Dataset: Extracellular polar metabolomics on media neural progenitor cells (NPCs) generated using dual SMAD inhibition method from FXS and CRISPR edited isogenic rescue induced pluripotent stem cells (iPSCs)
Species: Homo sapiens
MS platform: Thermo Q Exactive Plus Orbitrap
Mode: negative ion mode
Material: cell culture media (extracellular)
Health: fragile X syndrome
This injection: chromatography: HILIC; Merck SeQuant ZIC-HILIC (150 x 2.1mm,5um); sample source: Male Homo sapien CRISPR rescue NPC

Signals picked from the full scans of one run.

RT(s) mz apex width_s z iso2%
718 74.992 3.6e5 85 - -
718 133.051 2.1e5 7 - -
719 94.992 7.8e5 19 - -
719 172.950 1.2e5 23 - -
719 163.049 5.9e4 41 - -
721 91.029 4.4e5 9 - -
721 146.054 6.3e4 7 - -
722 167.057 5.8e4 13 - -
722 78.973 5.8e4 45 - -
722 205.072 5.8e4 12 - -
729 94.992 7.9e5 7 - -
732 139.003 6.3e4 32 - -
734 171.941 7.9e4 13 - -
734 205.072 7.4e4 10 - -
734 212.093 7.4e4 6 - -
734 135.019 5.8e4 6 - -
735 88.969 7.6e5 14 - -
735 392.864 1.2e5 104 - -
739 94.003 7.4e4 9 - -
739 203.093 5.9e4 10 - -
739 91.039 5.8e4 7 - -
741 172.949 1.2e5 23 - -
741 313.931 7.3e4 113 - -
742 172.964 1.1e5 12 - -
742 114.027 7.3e4 154 - -
745 211.073 9.1e4 29 - -
745 132.019 8.8e4 19 - -
745 255.040 8.4e4 26 - -
745 96.055 8.3e4 9 - -
745 203.093 8.2e4 12 - -
745 165.077 8.0e4 19 - -
745 176.046 8.0e4 25 - -
745 177.041 7.8e4 23 - -
745 158.071 7.8e4 26 - -
745 151.061 7.6e4 13 - -
745 162.030 7.6e4 25 - -
745 110.043 7.5e4 12 - -
745 185.046 7.3e4 25 - -
745 149.035 7.0e4 20 - -
745 172.051 6.7e4 9 - -
745 135.066 6.4e4 23 - -
745 123.901 5.8e4 10 - -
747 234.921 3.4e5 187 - -
747 95.012 1.2e5 49 - -
747 136.935 7.0e4 120 - -
747 135.019 6.5e4 17 - -
747 243.081 5.9e4 25 - -
748 163.049 6.8e4 32 - -
750 204.088 8.4e4 27 - -
750 153.030 7.0e4 27 - -
750 181.050 6.6e4 84 - -
750 170.046 5.8e4 10 - -
751 313.186 3.3e5 23 - -
751 397.041 1.2e5 20 1 10
751 89.013 1.0e5 13 - -
751 379.031 9.8e4 19 - -
751 200.093 9.7e4 27 - -
751 146.054 9.5e4 10 - -
751 158.035 9.1e4 13 - -
751 156.056 8.9e4 52 - -
751 145.103 8.5e4 9 - -
751 179.034 7.1e4 159 - -
751 169.051 7.0e4 26 - -
751 155.035 6.6e4 12 - -
752 203.088 1.5e5 23 - -
753 331.184 5.8e4 17 1 14
754 146.094 1.0e5 19 - -
754 457.021 8.9e4 20 1 11
754 219.066 8.1e4 19 - -
754 94.971 7.6e4 12 - -
754 140.045 6.1e4 6 - -
755 185.090 1.2e5 22 - -
757 135.029 2.4e5 160 - -
757 157.030 6.0e4 77 - -
758 167.034 5.8e4 46 - -
760 126.055 5.1e5 32 - -
760 156.943 4.5e5 204 - -
764 94.976 1.7e5 16 - -
764 172.950 1.2e5 55 - -
768 174.961 2.5e5 215 - -
770 234.929 5.9e4 81 - -
771 94.971 8.1e4 7 - -
771 181.050 5.9e4 13 - -
771 341.192 1.1e5 11 1 -
773 111.044 6.0e4 110 - -
774 117.927 9.5e4 92 - -
775 172.051 7.6e4 19 - -
775 102.026 5.9e4 40 - -
777 155.035 5.8e4 6 - -
778 91.029 6.2e5 56 - -
780 177.041 6.4e4 24 - -
780 173.030 6.1e4 6 - -
781 165.039 2.7e5 179 - -
781 213.084 1.1e5 30 - -
781 695.441 1.0e5 13 1 -
781 193.090 9.9e4 72 - -
781 104.034 7.6e4 154 - -
781 565.294 8.0e4 17 1 -
781 251.094 6.9e4 20 - -
783 156.077 5.2e5 22 - -
